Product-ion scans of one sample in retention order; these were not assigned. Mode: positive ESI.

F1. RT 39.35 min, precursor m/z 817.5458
{"data": [[183.9688,185],[227.1471,289],[282.9557,165],[345.0830,111],[457.2073,197],[459.3320,592],[479.2963,884],[481.2456,396],[507.2887,215],[538.4858,105],[632.5443,417],[688.3944,626],[732.2679,197],[733.0670,139],[742.7827,111],[743.6867,236],[744.5419,476],[773.2606,152],[783.7305,106],[786.9457,105],[799.5726,999],[800.5919,659]]}

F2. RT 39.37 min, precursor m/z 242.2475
{"data": [[95.0639,76],[98.0931,83],[102.1150,51],[116.0793,56],[126.0226,44],[153.0927,66],[157.0522,66],[164.9663,73],[169.0658,192],[179.2328,50],[182.1602,179],[183.2081,121],[184.1495,74],[196.0473,94],[197.0949,96],[198.2536,59],[200.2150,111],[201.1534,149],[206.2600,60],[207.1721,162],[214.2398,120],[225.1512,999]]}

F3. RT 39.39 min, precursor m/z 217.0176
{"data": [[105.1327,90],[111.1026,64],[114.8712,135],[129.0721,203],[129.9055,45],[155.0599,788],[157.1332,674],[158.0636,79],[159.1671,58],[161.0103,31],[162.0375,44],[173.1413,805],[175.0558,75],[199.1770,999],[200.1496,68]]}

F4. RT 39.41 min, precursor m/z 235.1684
{"data": [[109.0353,55],[128.8990,120],[135.1107,59],[137.1648,166],[153.0975,65],[163.1736,78],[173.9088,70],[175.2253,237],[176.1433,119],[177.1835,106],[177.9654,72],[179.1119,493],[180.1724,66],[193.0063,865],[193.8695,109],[199.0662,69],[201.0940,83],[207.1608,83],[217.1473,999],[218.0829,254],[219.1108,99],[227.1630,148]]}

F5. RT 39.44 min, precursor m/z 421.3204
{"data": [[85.1046,103],[127.0241,327],[128.0867,369],[129.1490,133],[149.1180,113],[151.0575,107],[154.9950,88],[237.0684,94],[275.2242,173],[276.1946,427],[277.1317,622],[290.1848,125],[295.1927,234],[309.2043,101],[333.3459,80],[361.3360,160],[363.0041,116],[376.3536,432],[377.1408,89],[385.4521,208],[403.3553,999],[404.4266,370]]}

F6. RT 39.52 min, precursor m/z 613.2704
{"data": [[195.0328,306],[287.0160,306],[305.1672,271],[356.1568,590],[357.1658,417],[358.1027,765],[443.3618,271],[509.3172,263],[515.3431,283],[527.5649,461],[528.3377,517],[529.2576,319],[537.3858,313],[541.3477,687],[553.3624,750],[555.4304,566],[568.7365,507],[569.5870,425],[590.1406,271],[594.7441,952],[595.4388,999],[596.4913,935]]}

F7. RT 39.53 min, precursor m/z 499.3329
{"data": [[387.2073,136],[443.2697,999],[499.3326,142]]}

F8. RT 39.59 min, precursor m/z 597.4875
{"data": [[143.0407,33],[267.2667,71],[311.3184,217],[313.2513,999],[512.0143,44],[537.4760,31],[542.1077,37],[554.1923,37],[579.7481,52],[580.4998,52]]}

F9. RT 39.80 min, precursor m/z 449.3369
{"data": [[123.0211,41],[141.0506,45],[217.1873,57],[263.2969,44],[295.2841,37],[314.2747,62],[323.4013,45],[333.3085,38],[337.4100,38],[365.1277,116],[367.2781,54],[387.2823,68],[389.2180,108],[390.1697,40],[391.2858,81],[393.1870,432],[407.3412,56],[413.4094,203],[417.2796,45],[431.4899,999],[432.4522,348],[440.9309,57]]}

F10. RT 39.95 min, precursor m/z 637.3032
{"data": [[337.0240,32],[393.0854,43],[525.1793,235],[581.2416,999],[637.3040,268]]}

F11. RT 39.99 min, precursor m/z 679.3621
{"data": [[184.0406,175],[353.1426,103],[373.3669,231],[379.2841,141],[398.8546,102],[459.3832,122],[480.3664,123],[547.8057,120],[553.5641,98],[560.6455,128],[561.3733,96],[595.2869,195],[604.7381,106],[619.6790,345],[621.6647,400],[623.4528,327],[635.4804,119],[648.3185,192],[657.2369,136],[661.4136,999],[662.5595,798],[670.5225,102]]}

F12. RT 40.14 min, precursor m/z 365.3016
{"data": [[109.1007,54],[123.1161,40],[135.1156,23],[149.8255,21],[159.1224,22],[195.9157,24],[215.0250,23],[226.2743,22],[277.7842,19],[307.3065,19],[307.9099,22],[332.1962,20],[343.9693,25],[347.3186,42],[348.3331,42],[352.6635,22],[365.3026,999]]}

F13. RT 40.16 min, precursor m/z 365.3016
{"data": [[111.1404,76],[123.1269,99],[165.1225,89],[169.1302,47],[175.1244,45],[179.2104,45],[185.2181,68],[193.1542,56],[207.1535,59],[253.1980,116],[265.0971,50],[269.3080,47],[273.0403,82],[281.2857,56],[291.3157,93],[301.2165,44],[305.2312,88],[307.3699,83],[309.3504,54],[310.3176,90],[333.3478,72],[347.3444,999]]}

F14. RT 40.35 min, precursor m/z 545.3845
{"data": [[221.1792,113],[269.1772,106],[280.1437,88],[303.1702,84],[313.1619,87],[371.2150,246],[415.1837,111],[417.4516,100],[460.3181,130],[461.3089,128],[469.4101,159],[485.3534,394],[487.3484,461],[488.3588,122],[489.4481,130],[499.9421,198],[501.1765,230],[502.3614,82],[509.3387,407],[517.5403,87],[527.3973,999],[528.4190,531]]}

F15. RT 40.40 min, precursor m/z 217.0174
{"data": [[100.0030,10],[107.9826,9],[111.0436,40],[114.0905,15],[129.0541,15],[149.9693,10],[155.0699,239],[157.0963,34],[161.1296,10],[164.8976,10],[173.0804,180],[199.0964,34],[217.0175,999]]}

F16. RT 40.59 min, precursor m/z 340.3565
{"data": [[81.0383,41],[95.0607,59],[97.0004,103],[97.9803,37],[111.0743,38],[123.1017,35],[136.9888,37],[138.0870,32],[151.1344,38],[152.1188,32],[154.1601,31],[248.3127,47],[249.1816,33],[250.3025,131],[266.2741,99],[267.2452,249],[268.2211,999],[280.2388,48],[284.2575,331],[286.2542,456],[322.2766,51],[323.2981,61]]}

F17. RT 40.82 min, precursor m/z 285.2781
{"data": [[284.2496,5],[284.2644,6],[284.2955,163],[284.3307,999],[284.8730,6],[285.2304,11],[285.2475,10],[285.2984,116],[285.3339,541]]}

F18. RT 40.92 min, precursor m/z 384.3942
{"data": [[137.0044,32],[154.9734,39],[175.0899,72],[189.1886,40],[266.2091,47],[271.2732,59],[298.3425,37],[299.1236,31],[310.3047,474],[311.2404,56],[323.3105,999],[324.2140,43],[326.2948,79],[328.2275,107],[337.3144,97],[338.3631,54],[339.2482,71],[342.2578,50],[349.1242,81],[366.3349,785],[367.2928,243]]}

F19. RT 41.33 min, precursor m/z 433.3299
{"data": [[85.0415,519],[99.0252,230],[126.9857,978],[141.0482,894],[149.0405,70],[167.0238,37],[275.0694,999],[289.1239,756],[293.1655,632],[307.1800,449],[320.9926,56],[415.4420,44]]}

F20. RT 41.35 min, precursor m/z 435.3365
{"data": [[85.1082,214],[86.1093,102],[127.1382,237],[128.1310,167],[141.0685,268],[142.1252,201],[154.0649,111],[171.1607,183],[275.1480,111],[276.0737,162],[277.1051,261],[290.1474,218],[291.1413,279],[294.3683,138],[295.2379,100],[309.1837,152],[322.9796,297],[377.4051,258],[399.4018,111],[417.3489,715],[418.4453,405],[435.3315,999]]}

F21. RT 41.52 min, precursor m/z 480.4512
{"data": [[212.1150,49],[286.9298,102],[321.2588,51],[352.1767,53],[379.2052,47],[383.4285,84],[390.3652,37],[395.9635,39],[419.0444,54],[420.4869,97],[421.2861,76],[422.1921,87],[433.7344,82],[434.5252,282],[435.3749,999],[437.2737,72],[438.7904,92],[445.5095,62],[449.3120,76],[451.0361,40],[462.4220,637],[463.4358,565]]}

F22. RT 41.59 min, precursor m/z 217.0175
{"data": [[109.0446,31],[111.0146,109],[114.1236,41],[125.1407,67],[129.0235,64],[155.0634,815],[157.1073,647],[173.1332,933],[175.0889,296],[175.9799,66],[190.1531,37],[199.2067,999]]}

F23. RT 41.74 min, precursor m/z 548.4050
{"data": [[376.4404,38],[394.4406,393],[505.4466,38],[530.4722,999],[531.4470,173]]}

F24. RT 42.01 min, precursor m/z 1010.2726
{"data": [[340.0396,130],[636.2126,999],[636.8648,38],[654.2844,380],[655.4894,33],[865.6810,60],[925.6948,45],[992.5800,60],[993.3326,64]]}

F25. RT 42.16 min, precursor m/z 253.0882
{"data": [[99.1211,67],[107.9375,39],[123.0863,39],[125.0898,61],[129.0432,37],[147.0605,34],[155.0362,36],[169.0526,35],[175.0310,97],[177.0498,42],[183.2147,64],[193.0715,436],[195.0482,180],[196.2349,70],[197.0755,74],[207.1592,68],[209.1612,38],[211.0969,578],[217.2557,109],[225.1028,83],[235.1987,999],[236.2477,90]]}

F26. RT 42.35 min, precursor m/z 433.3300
{"data": [[85.0347,364],[99.1183,129],[127.0017,636],[141.0030,709],[148.9235,65],[275.0444,783],[289.0892,999],[293.1170,207],[307.2564,193]]}

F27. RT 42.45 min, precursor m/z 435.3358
{"data": [[85.0473,342],[86.1050,152],[99.1016,130],[127.1246,492],[128.1351,488],[141.0525,679],[142.0630,480],[171.0753,229],[275.1884,345],[276.1974,538],[277.2427,594],[289.1730,179],[290.1983,523],[291.2277,856],[294.2438,197],[295.2403,245],[308.2840,125],[309.2614,240],[322.8671,380],[377.3591,239],[417.4111,999],[418.4828,347]]}

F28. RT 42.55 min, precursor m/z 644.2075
{"data": [[270.1038,44],[312.9471,46],[355.1758,118],[356.1074,65],[357.1075,69],[371.1183,67],[372.1100,158],[373.1239,369],[447.1648,153],[501.3050,49],[559.5418,53],[579.1292,52],[584.1776,62],[585.9780,74],[594.4694,247],[595.1546,999],[599.5480,51],[609.0782,351],[613.4666,55],[626.4042,253],[627.4745,247],[635.3534,137]]}

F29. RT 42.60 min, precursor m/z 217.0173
{"data": [[83.1186,75],[85.0395,45],[111.0776,191],[115.0316,43],[121.0383,80],[129.0412,42],[132.9788,32],[139.0522,171],[142.8270,94],[147.0426,89],[155.1172,817],[157.1140,857],[158.0396,46],[161.1006,234],[173.0195,756],[175.1504,175],[176.1250,36],[189.0257,109],[199.0856,999]]}

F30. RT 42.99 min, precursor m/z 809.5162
{"data": [[184.1146,313],[339.3675,108],[453.0835,160],[471.2149,124],[481.0048,122],[499.0887,151],[536.7311,98],[545.2753,113],[549.5561,229],[623.7991,173],[624.5510,999],[626.6876,125],[668.8616,213],[723.1473,94],[733.7449,135],[749.3615,339],[750.6653,460],[773.4490,128],[774.5628,177],[791.5947,736],[792.4245,197],[793.4891,94]]}

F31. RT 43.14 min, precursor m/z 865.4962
{"data": [[124.9371,36],[463.2187,999],[481.2285,34],[509.2029,839],[527.2128,44],[865.4943,139]]}

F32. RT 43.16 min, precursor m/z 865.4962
{"data": [[463.2462,999],[509.2625,916],[579.4532,136],[809.6354,45],[847.5995,131]]}

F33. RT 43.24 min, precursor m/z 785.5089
{"data": [[165.0247,83],[211.0677,165],[223.1669,79],[227.1538,83],[265.2918,140],[293.2421,219],[303.3338,123],[311.2527,128],[339.3471,404],[349.3308,132],[367.4044,125],[401.3884,74],[457.3279,151],[475.4142,999],[503.3874,140],[517.5376,121],[529.4518,201],[600.4900,99],[649.6967,312],[725.7202,76],[726.7515,78],[767.7493,189]]}

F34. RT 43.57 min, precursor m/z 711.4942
{"data": [[155.0165,63],[210.9593,45],[219.2105,44],[237.2426,75],[257.2169,31],[265.2790,89],[275.2879,47],[293.2936,37],[303.3196,74],[337.3937,39],[391.3083,42],[401.1913,35],[419.2357,33],[447.2209,34],[457.3658,38],[475.3251,122],[575.5618,270],[576.6230,69],[693.3428,104],[694.3580,999]]}

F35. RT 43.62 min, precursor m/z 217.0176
{"data": [[111.1053,168],[129.1264,57],[129.9321,42],[143.0098,46],[154.9838,684],[157.1041,487],[158.0975,71],[159.0335,36],[173.0270,686],[175.0872,107],[180.1775,38],[199.0746,999],[200.2438,59]]}

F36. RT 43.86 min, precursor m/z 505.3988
{"data": [[200.1515,34],[235.1301,54],[243.1877,37],[301.0688,47],[345.6789,46],[385.3716,40],[389.3080,44],[407.3674,85],[408.3450,48],[417.2460,46],[420.4680,44],[427.3041,38],[432.4332,48],[445.3518,141],[447.4576,92],[449.4738,57],[461.0347,37],[473.7206,37],[474.4451,43],[487.5010,999],[488.4126,265],[497.1153,154]]}

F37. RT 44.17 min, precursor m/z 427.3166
{"data": [[128.8998,143],[183.1187,43],[185.0996,183],[203.2190,40],[217.0756,137],[233.1260,40],[259.1486,57],[269.1243,999],[281.1183,66],[287.2733,303],[295.2113,46],[297.2245,64],[311.2653,57],[315.2241,329],[324.3634,43],[367.2383,53],[371.1942,151],[383.0659,47],[391.4068,64],[399.4665,83],[409.3223,746],[410.3723,111]]}

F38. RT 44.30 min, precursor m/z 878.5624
{"data": [[286.9252,999],[513.3024,31],[597.2576,61],[600.5660,41],[683.6462,33],[792.5786,33],[816.6329,32],[818.7145,32],[819.7756,106],[834.5177,32],[853.4137,78],[860.1039,30],[860.7992,110],[878.5699,64]]}

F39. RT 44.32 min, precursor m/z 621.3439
{"data": [[161.0948,12],[213.1636,7],[215.1421,21],[223.0517,25],[225.0669,107],[229.0984,76],[239.0829,97],[243.1747,9],[271.2050,43],[279.1140,35],[281.1298,26],[285.1609,16],[295.1423,11],[335.1767,25],[337.1919,52],[351.2052,10],[415.1790,220],[433.1526,19],[453.1196,31],[509.1837,73],[565.2895,13],[621.3477,999]]}

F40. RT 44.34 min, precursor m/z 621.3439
{"data": [[161.0527,63],[225.0296,163],[229.0240,73],[239.1482,158],[241.1810,65],[271.2036,93],[279.2984,39],[281.1966,35],[295.0935,39],[335.2304,166],[337.2659,123],[415.2457,877],[416.2102,148],[433.2479,56],[509.2367,278],[565.2777,999],[566.3468,35],[602.6226,40],[603.5712,140]]}

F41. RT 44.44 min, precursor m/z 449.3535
{"data": [[83.0709,71],[86.0861,126],[99.0510,152],[100.0295,71],[123.0752,77],[141.0536,773],[142.0617,500],[143.1127,128],[149.0573,62],[167.0679,56],[289.0339,162],[290.1619,301],[291.1960,372],[307.1794,179],[308.1699,838],[309.1644,999],[337.1763,67],[391.2888,75],[393.2034,122],[431.3948,596],[432.3797,146],[433.1820,59]]}

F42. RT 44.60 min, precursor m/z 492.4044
{"data": [[447.4354,138],[448.3448,999],[475.4753,100]]}

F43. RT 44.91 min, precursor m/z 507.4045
{"data": [[139.0858,32],[253.2746,55],[377.3524,31],[395.3331,37],[419.2807,84],[421.7213,52],[433.0721,40],[445.5310,96],[447.5387,105],[448.4723,72],[463.2955,31],[471.5194,102],[472.8972,63],[489.5327,999],[490.4671,188],[491.3990,41]]}

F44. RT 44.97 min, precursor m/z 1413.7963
{"data": [[388.1210,65],[406.1319,41],[534.1766,42],[550.1729,144],[551.1773,84],[552.1877,99],[553.1927,40],[696.2305,197],[697.2337,159],[738.5477,78],[739.5507,103],[884.6025,33],[885.6088,66],[900.6000,103],[901.6033,220],[902.6060,60],[1047.6654,37],[1250.7406,86],[1265.7360,85],[1266.7356,760],[1267.7346,278],[1413.7933,999]]}

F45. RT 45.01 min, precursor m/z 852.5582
{"data": [[183.9590,999],[286.9850,62],[422.3628,57],[469.3197,217],[500.6058,86],[634.6994,74],[653.7422,54],[667.6745,79],[697.6668,59],[716.9308,56],[765.4663,167],[766.5402,129],[775.7831,58],[793.6458,136],[794.2520,93],[794.8732,56],[802.5737,58],[810.1123,64],[821.8428,193],[834.7000,202],[835.5046,122],[843.4407,63]]}

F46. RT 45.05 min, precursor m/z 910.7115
{"data": [[282.9806,214],[284.0214,83],[285.0128,80],[339.2563,95],[430.2537,45],[464.5206,52],[575.9930,46],[626.6092,78],[627.6947,55],[628.5717,151],[629.7780,53],[647.6472,64],[648.6445,287],[649.6293,521],[650.6406,999],[732.0930,80],[791.5783,171],[792.4952,119],[824.6833,100],[851.7352,105],[893.7382,136],[896.1375,129]]}

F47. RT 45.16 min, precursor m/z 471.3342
{"data": [[329.2051,426],[330.3374,810],[331.2350,970],[453.3683,999],[454.3840,300]]}

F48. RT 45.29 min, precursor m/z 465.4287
{"data": [[297.2629,32],[375.4013,395],[393.3636,999],[411.3705,236],[447.4195,56]]}

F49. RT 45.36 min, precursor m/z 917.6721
{"data": [[469.3408,615],[470.3394,999],[471.3381,552]]}

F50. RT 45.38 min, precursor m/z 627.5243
{"data": [[240.2387,45],[269.2113,48],[270.3003,77],[271.2417,32],[314.3160,382],[339.2934,529],[340.3173,999],[341.2854,709],[609.6135,94],[610.5399,40],[611.5697,38]]}

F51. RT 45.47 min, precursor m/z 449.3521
{"data": [[109.1006,44],[149.0230,999],[150.0264,684],[151.0278,245],[181.0743,45],[228.8793,48],[287.1122,40],[287.1304,43],[296.2994,45],[304.2047,56],[347.8228,45],[398.1054,47],[404.2308,41],[404.2624,42],[424.4203,38]]}

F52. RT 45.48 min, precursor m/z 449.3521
{"data": [[83.0486,36],[84.1193,30],[85.0294,348],[86.0389,163],[99.0156,262],[100.0968,149],[141.0079,999],[142.0187,707],[143.0301,188],[148.9597,45],[149.9888,34],[289.1109,376],[290.1512,778],[291.0863,811],[307.1623,108],[308.1343,504],[309.1754,626],[431.3882,124]]}

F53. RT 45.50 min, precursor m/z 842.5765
{"data": [[406.2297,156],[463.2910,412],[464.4178,132],[485.2886,116],[486.3538,200],[500.7747,999],[518.5798,863],[657.8265,293],[662.5654,303],[679.9190,97],[680.7589,681],[688.6204,140],[714.7586,132],[757.8966,107],[761.6177,115],[765.7702,139],[766.8564,167],[783.7217,174],[784.8339,148],[812.6921,121],[824.5168,394],[825.6989,237]]}

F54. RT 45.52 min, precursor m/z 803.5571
{"data": [[184.0730,315],[203.1431,36],[219.1739,999],[220.1772,792],[221.1803,160]]}

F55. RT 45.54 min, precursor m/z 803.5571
{"data": [[203.0652,57],[204.0800,44],[219.0889,999],[220.1187,735],[221.1252,179],[729.7558,58],[730.5201,81],[784.8464,44],[786.3609,587]]}

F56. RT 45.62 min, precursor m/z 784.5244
{"data": [[120.9655,47],[163.1121,88],[184.0731,967],[203.1427,219],[204.1465,82],[219.1739,999],[220.1772,354],[244.3087,47],[260.1646,194],[261.1669,106],[264.9856,44],[313.2700,47],[332.1614,46],[346.1755,146],[347.1819,101],[437.3384,88],[445.2284,63],[446.2376,82],[459.2516,70],[460.2559,66],[489.9329,44],[599.5015,53]]}

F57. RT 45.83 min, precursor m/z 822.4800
{"data": [[184.0932,106],[386.3233,129],[459.2508,165],[460.4507,152],[483.2356,156],[484.3856,284],[518.2601,103],[604.3945,948],[623.5905,999],[637.8309,62],[650.5815,104],[700.7068,95],[702.6099,92],[724.6705,101],[737.5929,130],[738.3398,74],[762.9393,100],[763.7223,194],[766.6266,212],[803.8038,143],[804.7320,474],[805.7781,166]]}

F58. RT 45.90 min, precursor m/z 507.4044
{"data": [[138.0854,35],[271.1035,32],[335.3444,39],[403.3219,44],[409.3867,96],[447.5161,139],[448.3900,143],[449.4168,108],[450.1313,136],[451.5159,33],[461.4939,80],[462.7351,56],[464.2196,32],[489.5620,999],[490.4259,137],[495.4201,35]]}

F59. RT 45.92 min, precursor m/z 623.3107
{"data": [[249.2740,30],[267.2246,537],[322.0167,260],[565.5758,37],[567.3380,73],[604.1326,30],[604.9850,46],[605.7437,219],[606.3511,999]]}

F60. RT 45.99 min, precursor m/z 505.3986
{"data": [[183.0355,47],[351.4231,111],[389.3922,52],[407.3188,37],[418.0464,84],[419.6668,38],[425.4814,99],[441.5068,81],[447.5042,275],[450.4834,30],[461.4229,89],[466.3407,116],[469.5138,195],[477.6739,53],[487.5709,999],[488.4125,309],[490.0170,93],[497.3350,157]]}

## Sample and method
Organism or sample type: Homo sapiens
Acquired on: LTQ Orbitrap Velos
Sample: time: 24 hours; material: Calu-3 2B4 cells; method: lipidomics, positive mode; treatment: MERS-CoV expressing RFP infection
Title: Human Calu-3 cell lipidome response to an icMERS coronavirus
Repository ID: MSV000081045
